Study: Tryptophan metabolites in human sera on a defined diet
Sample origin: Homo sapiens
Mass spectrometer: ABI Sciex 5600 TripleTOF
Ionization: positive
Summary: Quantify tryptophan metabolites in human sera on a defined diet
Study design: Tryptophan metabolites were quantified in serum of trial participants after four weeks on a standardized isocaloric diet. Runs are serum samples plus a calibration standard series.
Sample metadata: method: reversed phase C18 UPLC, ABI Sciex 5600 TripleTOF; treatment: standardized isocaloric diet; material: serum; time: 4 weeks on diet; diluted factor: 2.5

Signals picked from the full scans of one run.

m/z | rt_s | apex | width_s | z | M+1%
400.376 | 826 | 2.2e2 | 14 | - | -
313.180 | 826 | 2.1e2 | 37 | - | -
147.131 | 826 | 1.7e2 | 74 | - | -
227.154 | 826 | 1.2e2 | 21 | - | -
237.211 | 828 | 7.8e2 | 14 | - | -
398.275 | 828 | 6.5e2 | 9 | - | -
406.325 | 828 | 6.2e2 | 14 | 1 | 34
460.347 | 828 | 4.7e2 | 18 | - | -
395.331 | 828 | 4.3e2 | 14 | - | -
417.349 | 828 | 3.7e2 | 21 | 2 | 75
269.242 | 828 | 2.8e2 | 11 | - | -
443.320 | 828 | 1.6e2 | 16 | - | -
397.359 | 830 | 8.6e2 | 14 | - | -
467.323 | 830 | 6.9e2 | 14 | - | -
487.400 | 833 | 8.8e2 | 18 | - | -
475.368 | 833 | 7.3e2 | 30 | - | -
255.262 | 833 | 6.9e2 | 9 | - | -
295.298 | 833 | 5.5e2 | 16 | - | -
372.407 | 833 | 5.3e2 | 62 | - | -
384.309 | 833 | 4.5e2 | 16 | - | -
237.247 | 833 | 3.5e2 | 14 | - | -
436.398 | 833 | 3.5e2 | 25 | - | -
499.053 | 833 | 3.4e2 | 9 | - | -
443.395 | 833 | 3.4e2 | 12 | - | -
341.348 | 833 | 3.2e2 | 21 | - | -
271.222 | 833 | 3.1e2 | 12 | - | -
307.256 | 833 | 2.9e2 | 18 | - | -
371.366 | 833 | 2.8e2 | 51 | - | -
287.307 | 833 | 2.1e2 | 34 | - | -
265.209 | 833 | 2.1e2 | 21 | - | -
301.178 | 833 | 2.0e2 | 14 | - | -
273.289 | 833 | 1.8e2 | 30 | - | -
436.333 | 833 | 1.8e2 | 16 | - | -
285.291 | 833 | 1.4e2 | 55 | - | -
270.311 | 833 | 1.2e2 | 32 | - | -
486.028 | 835 | 8.2e2 | 7 | - | -
469.697 | 835 | 4.2e2 | 14 | 3 | 85
343.173 | 835 | 2.1e2 | 16 | - | -
486.696 | 835 | 1.6e2 | 16 | - | -
434.383 | 835 | 1.2e2 | 14 | - | -
115.122 | 835 | 1.1e2 | 23 | - | -
295.223 | 837 | 8.8e2 | 11 | - | -
335.259 | 837 | 6.3e2 | 14 | - | -
456.672 | 837 | 6.2e2 | 12 | - | -
478.388 | 837 | 6.1e2 | 9 | - | -
441.305 | 837 | 5.4e2 | 14 | - | -
282.312 | 837 | 5.2e2 | 11 | - | -
471.393 | 837 | 4.8e2 | 14 | - | -
423.395 | 837 | 4.4e2 | 12 | - | -
498.920 | 837 | 4.2e2 | 9 | - | -
455.020 | 837 | 3.5e2 | 12 | - | -
409.331 | 837 | 2.9e2 | 18 | - | -
437.403 | 837 | 2.9e2 | 11 | - | -
420.372 | 837 | 2.8e2 | 71 | - | -
333.243 | 837 | 2.6e2 | 25 | - | -
361.281 | 837 | 2.5e2 | 30 | - | -
189.169 | 837 | 2.0e2 | 25 | - | -
300.179 | 837 | 2.0e2 | 18 | - | -
283.296 | 837 | 1.9e2 | 46 | - | -
433.348 | 837 | 1.7e2 | 14 | - | -
438.322 | 837 | 1.6e2 | 14 | - | -
357.271 | 840 | 9.7e2 | 14 | - | -
415.204 | 840 | 8.3e2 | 9 | - | -
446.371 | 840 | 7.4e2 | 21 | - | -
293.244 | 840 | 5.6e2 | 34 | - | -
441.996 | 840 | 5.1e2 | 12 | - | -
477.408 | 840 | 4.5e2 | 14 | - | -
307.301 | 840 | 4.0e2 | 9 | - | -
485.417 | 840 | 3.5e2 | 12 | - | -
411.392 | 840 | 2.3e2 | 32 | - | -
261.251 | 840 | 2.2e2 | 21 | - | -
465.410 | 840 | 2.1e2 | 18 | - | -
464.402 | 840 | 1.4e2 | 16 | - | -
479.324 | 842 | 9.3e2 | 9 | - | -
327.293 | 842 | 9.1e2 | 16 | - | -
357.323 | 842 | 5.1e2 | 9 | - | -
476.904 | 842 | 4.1e2 | 14 | - | -
467.264 | 842 | 4.1e2 | 16 | - | -
423.326 | 842 | 3.7e2 | 16 | - | -
435.398 | 842 | 2.3e2 | 30 | - | -
205.217 | 842 | 2.0e2 | 69 | - | -
386.358 | 842 | 1.9e2 | 23 | - | -
145.136 | 842 | 1.8e2 | 60 | - | -
155.122 | 842 | 1.6e2 | 18 | - | -
447.337 | 844 | 8.5e2 | 14 | - | -
454.888 | 844 | 3.4e2 | 11 | - | -
293.241 | 844 | 3.3e2 | 18 | - | -
483.384 | 844 | 3.3e2 | 14 | - | -
467.364 | 844 | 3.3e2 | 25 | - | -
253.246 | 844 | 3.2e2 | 32 | - | -
249.211 | 844 | 3.1e2 | 32 | - | -
275.217 | 844 | 2.3e2 | 23 | - | -
463.402 | 846 | 3.1e2 | 39 | - | -
417.391 | 846 | 3.0e2 | 9 | - | -
432.870 | 846 | 2.6e2 | 11 | - | -
321.283 | 846 | 2.0e2 | 14 | - | -
247.218 | 846 | 1.3e2 | 32 | - | -
271.221 | 849 | 1.7e2 | 30 | - | -
464.342 | 851 | 6.3e2 | 9 | - | -
490.700 | 851 | 4.5e2 | 14 | 3 | 78
489.046 | 851 | 3.2e2 | 14 | - | -
371.146 | 851 | 2.0e2 | 90 | - | -
467.386 | 851 | 1.6e2 | 18 | - | -
421.848 | 853 | 8.4e2 | 9 | 2 | 45
476.022 | 853 | 6.1e2 | 16 | - | -
419.367 | 853 | 5.8e2 | 83 | - | -
269.241 | 853 | 5.4e2 | 7 | - | -
461.680 | 853 | 4.4e2 | 12 | - | -
483.377 | 853 | 4.1e2 | 25 | - | -
276.265 | 853 | 3.9e2 | 16 | - | -
471.402 | 853 | 3.8e2 | 41 | - | -
474.705 | 853 | 3.4e2 | 18 | - | -
163.091 | 853 | 3.3e2 | 9 | - | -
339.336 | 853 | 3.2e2 | 18 | - | -
485.384 | 853 | 3.1e2 | 18 | - | -
413.836 | 853 | 2.7e2 | 16 | - | -
217.212 | 853 | 2.1e2 | 23 | - | -
440.336 | 853 | 1.9e2 | 16 | - | -
405.279 | 853 | 1.3e2 | 14 | - | -
368.231 | 856 | 6.3e2 | 16 | - | -
381.310 | 856 | 6.0e2 | 7 | - | -
396.381 | 856 | 5.0e2 | 14 | - | -
475.436 | 856 | 4.6e2 | 28 | - | -
473.419 | 856 | 3.4e2 | 9 | - | -
459.694 | 856 | 3.0e2 | 16 | 3 | 72
371.211 | 856 | 3.0e2 | 11 | - | -
429.389 | 856 | 2.9e2 | 28 | - | -
385.391 | 856 | 2.2e2 | 53 | - | -
476.691 | 856 | 2.2e2 | 9 | - | -
441.419 | 856 | 1.8e2 | 18 | - | -
247.270 | 856 | 1.7e2 | 62 | - | -
403.303 | 856 | 1.7e2 | 23 | - | -
259.272 | 856 | 1.7e2 | 67 | - | -
327.242 | 856 | 1.6e2 | 14 | - | -
421.419 | 856 | 1.2e2 | 16 | - | -
435.434 | 856 | 1.0e2 | 12 | - | -
331.303 | 858 | 8.9e2 | 9 | - | -
449.417 | 858 | 8.0e2 | 39 | - | -
467.421 | 858 | 7.6e2 | 9 | - | -
446.667 | 858 | 4.6e2 | 12 | 3 | 64
351.292 | 858 | 4.0e2 | 37 | 1 | 28
409.419 | 858 | 3.7e2 | 18 | - | -
433.421 | 858 | 3.2e2 | 57 | - | -
405.422 | 858 | 2.9e2 | 53 | - | -
431.404 | 858 | 2.7e2 | 60 | - | -
395.378 | 858 | 1.8e2 | 62 | - | -
287.307 | 858 | 1.6e2 | 41 | - | -
197.173 | 858 | 1.5e2 | 28 | - | -
173.172 | 858 | 1.3e2 | 57 | - | -
189.184 | 858 | 1.2e2 | 18 | - | -
489.406 | 860 | 7.7e2 | 14 | - | -
337.275 | 860 | 4.2e2 | 9 | - | -
478.382 | 860 | 4.1e2 | 12 | - | -
380.295 | 860 | 3.8e2 | 16 | 2 | 46
365.240 | 860 | 3.5e2 | 16 | - | -
409.338 | 860 | 3.2e2 | 28 | - | -
379.292 | 860 | 2.9e2 | 21 | - | -
431.990 | 860 | 2.5e2 | 14 | - | -
305.277 | 860 | 2.0e2 | 18 | - | -
492.428 | 860 | 1.7e2 | 21 | - | -
295.190 | 860 | 1.7e2 | 18 | - | -
406.388 | 860 | 1.2e2 | 18 | - | -
487.396 | 863 | 5.1e2 | 18 | - | -
483.915 | 863 | 3.6e2 | 9 | - | -
307.224 | 863 | 1.9e2 | 16 | - | -
283.430 | 865 | 4.0e2 | 14 | - | -
493.340 | 865 | 2.3e2 | 23 | - | -
273.254 | 867 | 8.2e2 | 11 | - | -
477.307 | 867 | 7.4e2 | 16 | - | -
255.239 | 867 | 6.8e2 | 9 | - | -
291.265 | 867 | 4.0e2 | 18 | - | -
333.280 | 867 | 2.5e2 | 23 | - | -
472.889 | 869 | 9.2e2 | 14 | - | -
309.241 | 869 | 6.0e2 | 23 | - | -
388.317 | 869 | 5.4e2 | 16 | - | -
464.876 | 869 | 4.1e2 | 14 | - | -
495.707 | 869 | 3.6e2 | 9 | - | -
461.896 | 869 | 3.4e2 | 14 | - | -
451.434 | 869 | 3.2e2 | 34 | 1 | 35
494.052 | 869 | 2.3e2 | 18 | - | -
349.278 | 869 | 1.8e2 | 39 | - | -
434.390 | 869 | 1.3e2 | 16 | - | -
241.280 | 869 | 1.0e2 | 11 | - | -
279.192 | 872 | 8.8e2 | 23 | 1 | 22
223.194 | 872 | 8.7e2 | 14 | - | -
453.852 | 872 | 8.4e2 | 12 | 2 | 32
479.042 | 872 | 3.0e2 | 14 | - | -
481.028 | 872 | 2.9e2 | 14 | - | -
225.209 | 872 | 1.4e2 | 83 | - | -
235.232 | 872 | 1.3e2 | 28 | - | -
407.291 | 874 | 8.0e2 | 9 | 1 | 32
442.358 | 874 | 6.9e2 | 18 | 1 | 40
263.268 | 874 | 5.0e2 | 32 | - | -
367.291 | 874 | 4.9e2 | 14 | 1 | 40
450.873 | 874 | 4.7e2 | 16 | 2 | 89
467.431 | 874 | 4.1e2 | 18 | - | -
371.209 | 874 | 3.1e2 | 37 | - | -
431.399 | 874 | 2.4e2 | 16 | - | -
317.286 | 874 | 1.8e2 | 28 | - | -
437.250 | 874 | 1.8e2 | 44 | - | -
